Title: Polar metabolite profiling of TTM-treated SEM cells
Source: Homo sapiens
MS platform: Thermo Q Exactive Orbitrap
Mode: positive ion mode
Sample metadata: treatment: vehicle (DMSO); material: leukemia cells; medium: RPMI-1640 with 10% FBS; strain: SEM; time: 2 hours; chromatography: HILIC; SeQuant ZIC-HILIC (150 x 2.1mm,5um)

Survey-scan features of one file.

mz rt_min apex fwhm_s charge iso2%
213.059 3.31 3.0e5 22 - -
896.851 3.31 2.4e5 13 - -
329.045 3.31 2.1e5 17 - -
459.069 3.31 1.8e5 15 - -
85.076 3.33 7.9e5 5 - -
285.109 3.33 6.8e5 31 1 -
532.017 3.33 5.7e5 24 - -
217.119 3.33 3.5e5 23 - -
185.076 3.33 3.3e5 25 - -
101.071 3.33 3.3e5 22 - -
351.026 3.33 2.9e5 22 - -
900.861 3.33 2.7e5 15 - -
435.217 3.33 2.7e5 16 - -
157.171 3.33 2.5e5 53 - -
188.100 3.33 2.0e5 46 - -
222.060 3.33 1.9e5 15 - -
185.106 3.34 5.1e5 23 - -
459.995 3.34 3.2e5 26 - -
185.114 3.34 2.8e5 11 - -
175.054 3.34 2.7e5 16 - -
305.142 3.34 2.7e5 16 - -
118.123 3.34 2.1e5 21 - -
187.093 3.34 2.1e5 25 - -
699.001 3.34 1.9e5 15 - -
895.856 3.34 1.8e5 13 - -
146.082 3.34 1.7e5 22 - -
272.125 3.34 1.7e5 15 - -
109.040 3.34 1.6e5 16 - -
111.056 3.36 8.5e5 22 - -
127.050 3.36 6.0e5 9 - -
224.104 3.36 4.1e5 37 - -
226.072 3.36 3.8e5 41 - -
142.621 3.36 3.5e5 14 - -
185.122 3.36 2.2e5 16 - -
312.109 3.36 1.8e5 11 - -
300.109 3.36 1.7e5 38 - -
152.071 3.38 6.4e5 61 - -
150.055 3.38 5.2e5 21 - -
270.316 3.38 4.3e5 53 - -
169.069 3.38 3.0e5 16 - -
489.002 3.38 2.2e5 22 - -
146.981 3.38 1.9e5 9 - -
185.025 3.38 1.7e5 15 - -
251.047 3.38 1.4e5 9 - -
233.158 3.40 7.9e5 18 - -
894.854 3.40 4.9e5 18 - -
354.076 3.40 3.7e5 23 - -
281.114 3.40 2.7e5 55 - -
484.903 3.40 1.5e5 8 - -
195.077 3.42 4.6e5 60 - -
211.108 3.42 4.1e5 47 - -
136.064 3.42 3.1e5 11 - -
113.080 3.42 2.3e5 14 - -
254.114 3.42 2.3e5 28 - -
253.119 3.42 2.1e5 45 - -
284.077 3.42 1.7e5 10 - -
157.069 3.42 1.6e5 10 - -
80.050 3.42 1.6e5 11 - -
147.056 3.44 3.5e5 15 - -
172.117 3.44 3.0e5 60 - -
114.055 3.44 3.0e5 21 - -
185.112 3.44 2.3e5 5 - -
327.137 3.44 2.1e5 8 - -
241.151 3.44 2.1e5 14 - -
194.086 3.44 1.8e5 23 - -
168.079 3.44 1.8e5 11 - -
97.101 3.44 1.3e5 8 - -
523.957 3.46 9.3e5 19 1 -
214.072 3.46 7.2e5 68 - -
234.134 3.46 4.8e5 26 - -
171.085 3.46 4.4e5 19 - -
270.098 3.46 3.7e5 28 - -
446.021 3.46 3.3e5 11 - -
237.049 3.46 2.3e5 8 - -
224.092 3.46 2.3e5 62 - -
344.098 3.46 2.2e5 14 - -
282.098 3.46 1.9e5 6 - -
376.260 3.46 1.9e5 34 - -
118.066 3.46 1.8e5 41 - -
194.045 3.46 1.6e5 13 - -
97.102 3.46 1.4e5 6 - -
446.005 3.48 7.4e5 22 - -
242.114 3.48 5.3e5 36 - -
255.098 3.48 4.6e5 34 - -
260.125 3.48 2.3e5 11 - -
482.406 3.48 2.2e5 154 - -
116.071 3.48 2.1e5 19 - -
210.093 3.48 2.0e5 54 - -
770.570 3.48 2.0e5 47 - -
193.002 3.48 2.0e5 22 - -
274.093 3.48 1.6e5 13 - -
122.072 3.50 7.8e5 14 - -
846.907 3.50 6.6e5 13 1 -
806.571 3.50 2.1e5 18 - -
513.087 3.50 1.8e5 14 - -
796.623 3.50 1.4e5 10 - -
776.561 3.50 1.3e5 9 - -
489.886 3.50 1.3e5 9 - -
273.120 3.52 5.9e5 15 - -
790.562 3.52 4.4e5 20 - -
412.938 3.52 3.4e5 37 - -
135.056 3.52 2.9e5 30 - -
815.637 3.52 2.9e5 22 1 -
207.018 3.52 2.7e5 48 - -
754.574 3.52 2.6e5 18 - -
171.069 3.52 2.6e5 13 - -
706.539 3.52 2.5e5 29 - -
753.563 3.52 2.1e5 31 - -
724.529 3.52 1.9e5 17 - -
298.093 3.52 1.8e5 31 - -
408.370 3.52 1.7e5 10 - -
295.093 3.52 1.6e5 13 - -
355.064 3.52 1.4e5 9 - -
904.593 3.52 1.2e5 7 - -
197.056 3.54 8.4e5 14 - -
449.970 3.54 7.5e5 36 - -
759.575 3.54 6.1e5 21 - -
242.103 3.54 3.8e5 40 - -
383.075 3.54 3.0e5 39 - -
175.080 3.54 2.8e5 15 - -
730.576 3.54 2.8e5 18 - -
766.540 3.54 2.3e5 20 - -
260.113 3.54 2.3e5 45 - -
176.083 3.54 2.3e5 11 - -
111.494 3.54 2.2e5 36 - -
834.602 3.54 2.0e5 22 - -
197.073 3.54 1.8e5 14 - -
473.266 3.54 1.2e5 10 - -
127.051 3.55 7.0e5 15 - -
268.130 3.55 2.2e5 52 - -
262.202 3.55 2.0e5 13 - -
446.012 3.57 9.4e5 33 - -
144.066 3.57 7.7e5 20 - -
189.087 3.57 4.7e5 18 - -
114.068 3.57 4.6e5 28 - -
215.067 3.57 4.1e5 16 - -
832.587 3.57 2.5e5 22 - -
200.104 3.57 2.4e5 28 - -
745.559 3.57 2.2e5 22 - -
154.070 3.57 2.1e5 24 - -
702.544 3.57 2.1e5 13 - -
718.540 3.57 2.1e5 20 - -
791.564 3.57 2.0e5 22 - -
763.600 3.57 1.9e5 15 - -
809.590 3.57 1.9e5 46 - -
316.103 3.57 1.9e5 33 - -
136.022 3.57 1.9e5 108 - -
313.104 3.57 1.8e5 16 - -
211.072 3.57 1.7e5 14 - -
807.575 3.57 1.5e5 5 - -
139.039 3.57 1.2e5 18 - -
841.952 3.59 8.5e5 26 - -
155.046 3.59 7.0e5 16 - -
213.099 3.59 5.9e5 122 - -
217.082 3.59 5.8e5 15 - -
229.119 3.59 5.5e5 32 - -
784.587 3.59 5.2e5 24 - -
150.113 3.59 4.5e5 14 - -
170.093 3.59 4.2e5 18 - -
172.074 3.59 3.1e5 15 - -
313.177 3.59 2.1e5 26 - -
792.557 3.59 1.7e5 7 - -
778.575 3.59 1.7e5 18 - -
163.076 3.59 1.7e5 32 - -
203.103 3.59 1.5e5 10 - -
155.107 3.59 1.5e5 53 - -
211.181 3.59 1.4e5 14 - -
445.954 3.61 7.5e5 32 - -
411.946 3.61 4.2e5 24 - -
393.287 3.61 4.1e5 25 - -
734.569 3.61 4.0e5 26 - -
445.938 3.61 3.7e5 37 - -
843.950 3.61 2.7e5 21 - -
782.571 3.61 2.6e5 16 - -
813.621 3.61 2.6e5 18 - -
750.544 3.61 2.5e5 20 - -
248.113 3.61 2.3e5 68 - -
744.592 3.61 2.2e5 28 - -
769.558 3.61 2.1e5 18 - -
256.176 3.61 2.0e5 57 - -
163.080 3.61 1.9e5 11 - -
569.962 3.61 1.9e5 13 - -
400.245 3.61 1.9e5 53 - -
730.540 3.61 1.8e5 22 - -
445.929 3.61 1.7e5 22 - -
128.071 3.61 1.7e5 18 - -
468.390 3.61 1.5e5 34 - -
87.399 3.61 1.1e5 7 - -
705.587 3.63 2.2e5 29 - -
245.066 3.63 1.9e5 25 - -
719.579 3.63 1.5e5 24 - -
268.105 3.65 3.9e5 17 - -
283.093 3.65 2.2e5 57 - -
315.122 3.65 1.5e5 13 - -
814.690 3.65 1.5e5 28 - -
185.112 3.65 1.2e5 8 - -
187.080 3.65 1.1e5 13 - -
327.120 3.67 1.7e5 22 - -
365.208 3.67 1.5e5 22 - -
290.096 3.67 1.5e5 18 - -
300.203 3.67 1.3e5 8 - -
556.444 3.67 1.3e5 15 - -
332.150 3.69 1.4e5 9 - -
448.365 3.69 1.3e5 21 - -
380.338 3.71 2.1e5 24 - -
283.176 3.71 9.4e4 5 - -
428.953 3.73 2.8e5 37 - -
282.098 3.73 1.2e5 8 - -
842.955 3.75 3.0e5 34 - -
229.200 3.75 1.7e5 16 - -
259.129 3.75 1.4e5 44 - -
326.254 3.75 1.2e5 7 - -
172.061 3.77 1.4e5 14 - -
74.060 3.78 2.7e5 23 - -
185.057 3.78 1.5e5 10 - -
248.077 3.78 9.8e4 10 - -
113.067 3.80 2.7e5 8 - -
258.081 3.80 2.0e5 47 - -
185.109 3.80 1.8e5 25 - -
132.102 3.80 1.0e5 8 - -
277.201 3.82 1.4e5 22 - -
194.082 3.82 1.3e5 6 - -
285.055 3.84 2.1e5 29 - -
160.043 3.84 1.5e5 16 - -
493.982 3.84 1.5e5 7 - -
226.083 3.84 1.4e5 10 - -
452.396 3.84 1.3e5 17 - -
330.119 3.84 1.2e5 20 - -
769.558 3.84 1.1e5 30 - -
158.191 3.86 3.6e5 40 - -
187.100 3.86 2.3e5 10 - -
207.077 3.86 1.9e5 20 - -
140.127 3.86 1.8e5 18 - -
663.456 3.86 1.5e5 36 - -
278.248 3.86 1.5e5 23 - -
118.123 3.86 1.4e5 17 - -
116.071 3.86 1.4e5 9 - -
753.564 3.86 1.3e5 21 - -
311.124 3.86 1.2e5 14 - -
408.370 3.86 1.2e5 18 - -
295.093 3.86 1.2e5 11 - -
113.075 3.88 3.5e5 13 - -
230.066 3.88 2.3e5 39 - -
264.079 3.88 2.0e5 13 - -
109.053 3.88 1.6e5 11 - -
135.102 3.88 1.5e5 23 - -
228.107 3.88 1.4e5 15 - -
680.481 3.88 1.0e5 14 - -
492.987 3.90 2.8e5 45 - -
806.571 3.90 1.4e5 10 - -
144.175 3.92 2.3e5 44 - -
217.107 3.92 1.3e5 24 - -
143.076 3.94 5.2e5 6 - -
336.110 3.94 2.1e5 48 - -
101.071 3.94 1.8e5 18 - -
284.077 3.94 1.4e5 15 - -
254.066 3.94 1.2e5 29 - -
300.202 3.94 1.2e5 13 - -
184.098 3.94 1.2e5 13 - -
344.229 3.94 1.2e5 18 - -
134.118 3.96 3.1e5 16 - -
314.088 3.96 2.6e5 32 - -
100.076 3.96 1.2e5 30 - -
282.098 3.96 1.0e5 7 - -
192.175 3.96 9.9e4 11 - -
154.045 3.98 1.3e5 56 - -
809.940 3.98 1.1e5 15 - -
91.054 3.98 1.0e5 16 - -
140.035 3.98 8.4e4 8 - -
113.067 4.00 2.1e5 8 - -
459.069 4.00 2.0e5 26 - -
291.254 4.00 1.4e5 31 - -
313.104 4.00 1.3e5 20 - -
274.275 4.00 1.2e5 17 - -
190.098 4.00 1.2e5 8 - -
167.078 4.00 1.1e5 9 - -
168.114 4.01 3.0e5 33 - -
143.091 4.01 2.8e5 16 - -
241.100 4.01 2.6e5 20 - -
143.069 4.01 2.2e5 6 - -
667.029 4.01 1.4e5 18 - -
775.642 4.01 1.3e5 10 - -
123.081 4.01 1.2e5 14 - -
260.077 4.01 1.1e5 9 - -
94.053 4.01 1.1e5 13 - -
157.134 4.01 1.0e5 13 - -
221.060 4.03 2.6e5 14 - -
214.119 4.03 2.4e5 40 - -
259.045 4.03 1.8e5 37 - -
140.127 4.03 1.7e5 7 - -
141.103 4.03 1.2e5 9 - -
176.092 4.05 7.1e5 28 - -
357.130 4.05 3.8e5 52 - -
228.099 4.05 2.9e5 22 - -
871.945 4.05 1.9e5 9 - -
526.434 4.05 1.6e5 48 - -
180.087 4.05 1.5e5 30 - -
90.092 4.05 1.4e5 67 - -
399.085 4.05 1.4e5 9 - -
116.107 4.05 1.1e5 14 - -
308.280 4.05 1.1e5 15 - -
229.091 4.07 1.6e5 22 - -
238.093 4.07 1.4e5 17 - -
420.319 4.07 1.2e5 16 - -
143.074 4.09 5.4e5 15 - -
830.909 4.09 1.9e5 10 - -
166.098 4.09 1.9e5 39 - -
156.139 4.09 1.6e5 44 - -
434.314 4.09 1.5e5 21 - -
832.587 4.09 1.5e5 11 - -
730.540 4.09 9.5e4 15 - -
202.072 4.11 6.3e5 28 - -
80.050 4.11 1.4e5 29 - -
210.088 4.11 1.1e5 7 - -
223.072 4.11 8.5e4 9 - -
200.092 4.13 8.7e5 28 - -
295.110 4.13 7.3e5 23 1 -
294.114 4.13 1.8e5 16 - -
245.066 4.13 1.3e5 26 - -
143.128 4.13 1.2e5 9 - -
195.088 4.13 9.6e4 14 - -
210.134 4.15 1.3e5 28 - -
84.064 4.15 1.2e5 14 - -
230.140 4.15 1.1e5 10 - -
143.069 4.15 1.1e5 6 - -
166.050 4.15 1.1e5 17 - -
331.003 4.15 9.8e4 11 - -
150.027 4.15 8.7e4 17 - -
288.128 4.19 2.4e5 36 - -
207.077 4.19 1.3e5 23 - -
101.060 4.19 1.1e5 14 - -
224.092 4.19 1.0e5 18 - -
142.070 4.19 1.0e5 7 - -
869.947 4.21 4.6e5 90 - -
122.060 4.21 4.3e5 22 - -
217.082 4.21 4.0e5 24 - -
785.591 4.21 1.5e5 16 - -
163.076 4.21 1.5e5 43 - -
300.202 4.21 1.4e5 16 - -
164.082 4.22 2.1e5 15 - -
281.114 4.24 1.1e5 5 - -
224.056 4.26 5.6e5 59 - -
205.065 4.26 2.4e5 20 - -
194.093 4.26 2.0e5 13 - -
128.071 4.26 1.7e5 46 - -
229.200 4.26 1.1e5 9 - -
226.160 4.26 1.1e5 8 - -
403.306 4.26 9.8e4 18 - -
815.637 4.26 9.2e4 5 - -
99.056 4.28 8.6e5 10 - -
241.155 4.28 3.9e5 24 - -
112.059 4.28 3.6e5 14 - -
154.070 4.28 1.6e5 37 - -
184.097 4.28 1.3e5 51 - -
187.054 4.28 1.2e5 24 - -
140.035 4.28 1.0e5 23 - -
79.029 4.28 9.3e4 9 - -
198.113 4.28 9.1e4 15 - -
745.560 4.28 9.0e4 6 - -
414.030 4.30 5.6e5 55 - -
442.039 4.30 3.5e5 74 - -
191.082 4.30 3.3e5 16 - -
202.108 4.30 2.4e5 64 - -
871.945 4.30 1.9e5 32 - -
272.114 4.30 1.8e5 22 - -
130.063 4.30 1.7e5 7 - -
810.058 4.30 1.5e5 47 - -
264.079 4.30 1.4e5 22 - -
82.053 4.30 1.3e5 15 - -
277.201 4.30 1.0e5 34 - -
205.091 4.30 8.8e4 11 - -
302.124 4.30 8.5e4 6 - -
132.102 4.30 8.3e4 18 - -
271.130 4.30 8.2e4 10 - -
412.938 4.32 1.1e5 9 - -
247.101 4.32 1.0e5 36 - -
207.018 4.32 9.9e4 14 - -
254.103 4.32 9.2e4 16 - -
201.077 4.34 2.2e5 6 - -
493.982 4.34 1.5e5 28 - -
160.043 4.34 1.0e5 25 - -
129.061 4.34 1.0e5 7 - -
293.196 4.34 9.6e4 6 - -
663.456 4.38 1.1e5 9 - -
163.080 4.40 1.8e5 17 - -
229.155 4.40 1.5e5 24 - -
830.908 4.40 1.2e5 13 - -
135.056 4.42 3.4e5 24 - -
124.064 4.42 1.0e5 7 - -
117.066 4.44 1.8e5 13 - -
119.061 4.44 1.2e5 18 - -
154.074 4.44 1.1e5 15 - -
200.056 4.45 9.3e5 57 1 -
221.122 4.45 5.3e5 52 - -
328.140 4.45 3.6e5 46 - -
270.117 4.45 3.5e5 59 - -
313.177 4.45 1.1e5 8 - -
100.076 4.45 1.1e5 24 - -
683.024 4.45 1.0e5 13 - -
222.077 4.45 9.5e4 13 - -
